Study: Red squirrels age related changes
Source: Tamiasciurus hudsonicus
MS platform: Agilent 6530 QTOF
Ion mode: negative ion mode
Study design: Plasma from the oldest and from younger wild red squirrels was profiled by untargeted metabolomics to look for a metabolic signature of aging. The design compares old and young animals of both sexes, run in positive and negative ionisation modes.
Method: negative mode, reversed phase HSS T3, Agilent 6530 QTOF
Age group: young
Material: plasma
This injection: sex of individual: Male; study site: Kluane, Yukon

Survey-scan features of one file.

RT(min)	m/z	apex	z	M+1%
0.50	160.842	1.0e4	-	-
0.50	162.839	1.0e4	-	-
0.50	148.949	7.7e3	1	18
0.51	158.978	3.4e4	1	16
0.52	226.965	1.8e4	1	17
0.53	362.941	2.2e4	1	19
0.53	430.928	8.0e3	1	22
0.54	566.903	7.9e3	1	22
0.54	498.916	7.1e3	1	27
0.55	294.952	7.6e3	-	-
0.55	248.960	2.0e5	1	5
0.55	316.948	2.0e5	1	5
0.55	452.924	1.6e5	1	7
0.55	588.899	1.6e5	1	10
0.55	384.936	1.5e5	1	6
0.55	520.911	1.5e5	1	9
0.55	656.886	1.0e5	1	11
0.55	724.874	9.5e4	1	13
0.55	792.861	8.2e4	1	14
0.55	180.972	7.5e4	1	4
0.55	860.849	6.0e4	1	16
0.55	928.836	4.3e4	1	18
0.55	996.824	3.2e4	1	18
0.55	826.855	2.7e4	-	-
0.55	758.867	2.6e4	1	14
0.55	894.842	2.4e4	-	-
0.55	962.830	2.1e4	1	19
0.55	604.872	1.6e4	-	-
0.55	536.884	1.4e4	-	-
0.55	672.859	1.2e4	-	-
0.55	468.897	1.2e4	-	-
0.55	690.879	1.2e4	-	-
0.55	808.839	1.0e4	-	-
0.55	766.855	9.3e3	-	-
0.55	902.831	9.3e3	-	-
0.55	793.363	8.5e3	2	135
0.55	861.350	8.2e3	2	118
0.55	400.909	7.3e3	-	-
0.55	759.369	7.3e3	2	51
0.55	929.337	7.2e3	2	108
0.55	895.344	7.1e3	-	-
0.55	963.333	6.9e3	2	58
0.56	112.986	3.3e5	1	2
0.57	306.919	6.7e4	-	-
0.57	238.932	5.8e4	-	-
0.57	374.907	4.5e4	-	-
0.57	442.894	4.1e4	-	-
0.57	510.882	3.9e4	-	-
0.57	578.869	3.1e4	-	-
0.57	500.854	2.1e4	-	-
0.57	646.857	2.1e4	-	-
0.57	308.917	2.0e4	-	-
0.57	432.866	1.8e4	-	-
0.57	714.845	1.5e4	-	-
0.57	376.905	1.5e4	-	-
0.57	444.892	1.3e4	-	-
0.57	512.880	1.2e4	-	-
0.57	434.863	1.2e4	-	-
0.57	580.867	1.1e4	-	-
0.58	102.957	6.4e4	-	-
0.58	296.890	4.7e4	-	-
0.58	228.903	3.0e4	-	-
0.58	298.888	2.9e4	-	-
0.58	104.954	2.0e4	-	-
0.58	230.900	2.0e4	-	-
0.58	240.929	1.9e4	-	-
0.58	354.849	1.8e4	-	-
0.58	170.944	1.6e4	-	-
0.58	356.846	1.6e4	-	-
0.58	422.837	1.2e4	-	-
0.58	482.794	1.2e4	-	-
0.58	424.835	1.2e4	-	-
0.58	550.781	1.1e4	-	-
0.58	480.796	9.2e3	-	-
0.58	618.767	8.7e3	-	-
0.58	540.752	8.4e3	-	-
0.59	286.862	3.6e4	-	-
0.59	288.859	3.3e4	-	-
0.59	346.818	1.4e4	-	-
0.59	290.856	1.1e4	-	-
0.59	344.821	1.0e4	-	-
0.59	414.806	9.2e3	-	-
0.59	472.764	8.6e3	-	-
0.59	412.808	7.0e3	-	-
0.59	348.815	6.7e3	-	-
0.60	276.833	2.8e4	-	-
0.60	222.049	6.8e3	-	-
0.65	135.030	2.3e5	1	5
0.65	157.037	7.0e4	1	6
0.65	955.972	1.2e4	1	26
0.66	130.062	2.0e4	-	-
0.66	225.061	1.3e4	-	-
0.67	179.056	3.6e4	-	-
0.67	274.104	2.5e4	-	-
0.67	256.059	2.2e4	1	12
0.67	185.022	1.3e4	-	-
0.67	160.842	8.8e3	-	-
0.67	129.019	8.7e3	-	-
0.67	162.839	8.6e3	-	-
0.67	435.045	6.3e3	1	20
0.68	133.014	1.9e5	1	5
0.68	264.058	3.4e4	1	12
0.68	254.982	3.2e4	-	-
0.68	167.021	2.8e4	-	-
0.68	377.086	2.5e4	1	18
0.68	293.055	2.2e4	-	-
0.68	199.037	2.1e4	1	9
0.68	149.045	1.8e4	-	-
0.68	228.081	1.6e4	-	-
0.68	286.040	1.6e4	1	18
0.68	119.035	1.5e4	1	5
0.68	425.081	1.2e4	1	20
0.68	173.093	1.1e4	-	-
0.68	343.998	9.8e3	1	13
0.68	115.004	9.8e3	-	-
0.68	243.061	7.6e3	1	17
0.68	295.053	7.4e3	-	-
0.68	447.063	6.6e3	-	-
0.69	197.808	5.9e4	1	2
0.69	195.811	4.5e4	1	3
0.69	144.030	1.7e4	-	-
0.69	146.047	1.3e4	-	-
0.69	160.061	7.6e3	-	-
0.70	131.037	1.7e4	-	-
0.70	146.079	9.2e3	-	-
0.70	163.059	9.1e3	-	-
0.70	105.019	1.5e4	-	-
0.71	145.014	6.6e4	-	-
0.71	101.025	1.3e4	1	5
0.72	134.011	2.0e4	-	-
0.72	202.973	1.3e4	-	-
0.72	144.967	1.2e4	-	-
0.72	87.009	1.1e4	-	-
0.72	306.058	8.9e3	-	-
0.73	279.039	2.7e4	1	11
0.74	175.025	1.7e4	-	-
0.75	191.020	1.1e5	1	7
0.75	248.978	1.8e4	1	8
0.75	270.960	1.0e4	-	-
0.79	151.007	6.3e3	1	10
0.80	133.046	1.6e4	-	-
0.82	112.986	8.8e3	-	-
0.84	157.014	8.9e3	-	-
0.84	254.981	7.8e3	-	-
0.85	146.983	3.3e4	1	4
0.85	258.996	7.9e3	-	-
0.86	208.974	1.3e4	-	-
0.87	269.087	4.2e4	1	11
0.87	313.052	1.3e4	-	-
0.87	126.999	8.9e3	-	-
0.92	145.015	3.3e4	-	-
0.92	240.049	2.6e4	1	14
0.92	185.994	9.0e3	-	-
0.93	128.036	2.5e5	1	6
0.93	257.076	1.1e4	1	16
0.93	218.067	9.7e3	-	-
0.94	372.105	8.5e3	1	21
0.95	243.062	9.9e3	1	13
0.96	175.025	1.2e4	-	-
0.96	281.042	7.1e3	-	-
0.97	313.052	8.0e3	-	-
0.98	201.038	9.5e4	1	7
0.98	187.042	3.7e4	-	-
0.98	333.094	9.1e3	1	20
0.98	126.999	8.2e3	-	-
0.99	89.025	1.0e6	1	3
0.99	179.056	8.2e4	1	10
0.99	186.045	9.0e3	-	-
1.01	225.062	1.6e4	1	12
1.01	208.975	1.1e4	-	-
1.02	167.021	5.1e4	1	7
1.02	133.050	2.7e4	1	7
1.02	189.041	1.2e4	-	-
1.02	147.027	1.0e4	-	-
1.04	209.008	1.0e4	-	-
1.04	303.038	9.0e3	1	12
1.05	191.020	1.2e5	1	7
1.05	115.004	1.7e4	1	6
1.08	157.012	1.0e4	-	-
1.10	135.031	6.8e4	1	7
1.10	171.009	8.3e3	1	11
1.15	197.808	7.7e3	-	-
1.22	128.035	1.2e5	1	7
1.22	288.877	7.0e3	1	8
1.22	372.105	6.4e3	1	17
1.27	115.003	1.1e4	1	6
1.29	151.026	7.4e4	1	6
1.34	180.066	7.8e4	1	10
1.34	117.019	6.9e4	1	5
1.34	424.136	8.7e3	1	22
1.34	248.053	8.6e3	1	16
1.34	383.121	6.5e3	1	23
1.35	279.039	8.0e4	1	11
1.35	361.089	8.3e3	-	-
1.37	209.011	7.2e3	-	-
1.39	243.061	2.2e4	1	11
1.39	289.067	1.9e4	1	14
1.39	333.093	7.9e3	1	14
1.40	189.040	9.0e3	1	15
1.43	147.029	6.8e3	-	-
